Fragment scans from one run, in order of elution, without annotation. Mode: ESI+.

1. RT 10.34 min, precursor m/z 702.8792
90.975 16
158.964 28
162.999 15
226.951 100
294.936 9
298.977 8
362.930 35
365.136 29
383.256 7
430.914 74
431.926 7
498.901 21
566.886 11
643.385 7
669.436 8
686.789 9
688.177 6
698.954 9
699.476 20
699.969 13
700.502 8
701.126 7

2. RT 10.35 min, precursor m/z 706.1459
90.977 5
158.964 8
226.951 42
362.924 12
365.136 14
430.914 23
566.886 5
686.111 5
686.805 100
687.138 95
687.474 56
687.806 21
688.141 10
706.148 66

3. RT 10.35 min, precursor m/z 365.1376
86.071 1
90.977 13
91.062 1
91.981 1
158.964 14
162.996 1
226.951 18
227.958 1
296.075 1
363.240 1
365.135 100

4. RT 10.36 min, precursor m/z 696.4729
157.121 6
158.962 13
200.951 6
216.924 10
226.949 25
298.972 6
311.289 7
359.082 7
362.930 6
420.881 8
530.356 6
563.371 8
673.107 7
675.451 8
676.125 7
692.798 6
693.141 14
693.465 10
694.145 6
694.820 9
694.973 9
696.470 100

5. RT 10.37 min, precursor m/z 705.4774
90.977 5
115.076 4
158.964 12
226.951 52
362.923 17
365.135 13
430.911 29
472.901 4
498.894 6
566.899 4
633.108 5
686.801 88
687.139 98
687.470 33
687.807 8
705.470 100

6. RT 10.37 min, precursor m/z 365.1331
90.977 19
158.962 9
158.994 1
159.968 1
213.164 1
226.952 19
227.956 2
319.193 1
363.249 1
365.135 100

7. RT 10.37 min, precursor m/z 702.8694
90.975 8
117.090 5
158.964 31
175.135 6
226.912 5
226.951 100
227.953 6
362.925 19
363.928 6
365.129 8
389.232 6
430.912 59
496.901 6
498.901 20
566.901 7
634.887 5
669.438 5
686.798 5
698.946 8
699.463 13
699.975 10

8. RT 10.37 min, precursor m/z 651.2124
226.946 10
243.942 8
337.104 100
338.104 16
362.926 5
647.426 7
647.759 8
648.104 16
648.445 13
648.768 8
649.102 5
649.439 7

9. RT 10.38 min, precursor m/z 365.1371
90.976 15
91.980 1
158.964 15
161.018 1
163.000 1
163.075 1
184.882 1
226.926 1
226.951 16
227.953 1
228.956 1
243.099 3
354.386 1
363.187 1
363.249 1
365.135 100

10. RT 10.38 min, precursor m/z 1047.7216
158.963 9
226.949 48
329.246 9
362.929 10
430.911 15
566.894 8
738.036 10
995.022 9
1017.694 9
1018.173 11
1018.709 49
1019.208 36
1019.706 20
1020.207 13
1024.192 9
1024.660 8
1025.720 8
1043.694 8
1044.713 11
1045.561 7
1045.673 8
1047.720 100

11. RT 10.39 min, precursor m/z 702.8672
158.965 34
185.119 6
226.951 100
228.956 6
286.870 5
294.937 6
362.929 19
365.134 22
366.139 8
430.911 69
431.911 5
498.897 12
566.881 7
634.845 5
688.169 5
699.457 23
699.976 8
700.491 11

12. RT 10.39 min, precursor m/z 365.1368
90.977 14
158.965 13
159.966 1
226.907 1
226.952 19
227.950 1
363.244 1
365.135 100

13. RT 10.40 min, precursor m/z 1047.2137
91.024 3
226.950 17
294.936 4
362.930 11
430.909 7
713.862 3
771.853 4
838.839 4
906.820 3
907.835 3
995.713 3
1018.648 3
1018.705 9
1019.196 8
1019.712 6
1020.209 4
1023.703 7
1024.189 4
1024.711 10
1044.817 3
1045.677 3
1047.211 100

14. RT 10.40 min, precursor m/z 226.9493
90.977 100
144.103 4
158.964 45

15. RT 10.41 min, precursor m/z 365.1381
90.977 15
135.005 1
158.964 13
159.965 1
200.129 1
226.952 14
228.945 1
243.099 1
282.077 1
339.360 1
363.170 1
365.136 100

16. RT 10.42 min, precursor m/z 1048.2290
226.953 14
362.923 7
1018.709 6
1019.227 6
1024.211 7
1024.702 5
1046.584 8
1046.709 100
1048.227 90

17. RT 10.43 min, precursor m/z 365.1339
90.977 13
108.987 1
158.963 12
184.982 1
226.906 1
226.951 17
227.952 1
228.957 1
231.103 1
266.139 1
330.251 1
358.781 1
363.248 2
365.136 100

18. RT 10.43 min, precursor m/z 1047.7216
226.952 14
261.165 2
362.927 2
430.910 6
472.914 2
498.912 3
686.443 2
727.586 2
980.120 2
1017.674 4
1018.224 2
1018.708 4
1019.209 6
1019.693 2
1020.229 3
1024.201 3
1024.701 3
1044.227 2
1044.726 5
1045.240 2
1045.756 2
1047.721 100

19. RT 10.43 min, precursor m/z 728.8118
90.978 4
158.964 6
226.952 8
685.332 5
685.437 100
686.439 41
687.444 9
705.460 16
705.804 18
706.149 33
706.483 48
706.819 18
707.152 19
707.473 4
725.156 7
725.492 6

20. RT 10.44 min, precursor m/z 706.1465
117.090 1
158.964 4
226.950 14
244.173 1
342.222 1
362.926 3
365.140 4
430.916 5
431.913 2
498.902 1
563.384 2
566.877 1
619.401 1
677.442 1
679.459 1
686.802 4
687.137 3
687.473 3
687.804 2
703.812 2
704.491 5
706.150 100

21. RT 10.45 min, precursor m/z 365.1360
90.977 15
91.979 2
158.964 13
159.969 2
226.950 15
227.957 1
228.956 1
244.097 1
298.953 1
308.694 1
363.250 1
365.135 100

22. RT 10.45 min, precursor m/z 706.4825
87.043 2
117.088 1
158.965 1
226.950 4
247.835 1
362.920 1
365.137 3
366.141 1
389.248 1
430.913 3
496.332 1
686.803 3
687.138 3
687.477 2
687.797 1
690.463 1
703.821 1
704.148 1
704.482 2
704.834 1
704.971 1
706.486 100

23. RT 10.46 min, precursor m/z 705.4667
90.977 5
158.963 7
215.151 3
226.952 27
227.952 3
233.182 4
255.160 3
267.175 3
294.939 3
362.926 9
365.136 9
430.913 12
447.293 3
467.311 3
498.904 8
603.400 3
679.459 4
686.805 6
687.139 9
687.472 9
703.821 5
705.473 100

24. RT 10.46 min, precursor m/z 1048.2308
226.952 10
362.920 3
1023.700 4
1024.708 3
1045.218 2
1045.719 3
1046.239 4
1046.616 4
1046.708 55
1048.229 100

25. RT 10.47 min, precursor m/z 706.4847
87.044 1
90.977 1
158.964 1
226.953 3
244.165 1
302.211 1
305.874 1
313.194 1
325.228 1
362.928 2
365.137 2
409.272 1
430.918 2
686.806 2
687.138 2
687.471 1
703.823 1
704.152 1
704.482 1
704.835 2
704.973 1
706.485 100

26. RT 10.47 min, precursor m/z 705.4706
90.976 3
157.124 3
158.964 8
175.133 3
226.952 33
362.923 6
365.136 8
372.243 3
430.915 20
496.330 4
498.901 4
563.381 4
679.460 3
686.802 3
687.141 6
703.812 3
705.473 100

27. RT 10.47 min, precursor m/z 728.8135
226.950 13
685.438 100
686.442 44
687.445 12
704.476 7
705.467 27
705.805 22
706.076 4
706.152 69
706.485 80
706.820 73
707.161 36
707.489 19
725.498 7
725.803 5

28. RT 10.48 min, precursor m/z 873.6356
226.952 17
430.911 5
559.520 100
560.524 43
561.524 9

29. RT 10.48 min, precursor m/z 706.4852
87.044 1
99.080 1
117.088 1
175.132 1
215.146 1
226.951 2
325.217 1
362.929 1
363.924 1
365.142 1
430.915 2
431.918 1
447.296 1
686.802 1
687.133 1
698.824 1
703.818 1
704.141 1
704.474 2
704.835 2
704.973 1
706.485 100

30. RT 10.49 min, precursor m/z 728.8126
226.953 9
685.433 60
686.437 36
687.441 7
687.476 4
705.474 16
705.809 10
706.091 7
706.149 100
706.483 87
706.823 58
707.158 30
707.486 14
707.821 4
725.147 7
725.483 5
726.164 4

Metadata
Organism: Homo sapiens
Mass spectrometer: maXis
Preparation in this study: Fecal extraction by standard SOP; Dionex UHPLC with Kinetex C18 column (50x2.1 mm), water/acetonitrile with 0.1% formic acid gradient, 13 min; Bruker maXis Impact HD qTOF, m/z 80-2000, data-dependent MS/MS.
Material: feces
Study: Danone fermentation study
Repository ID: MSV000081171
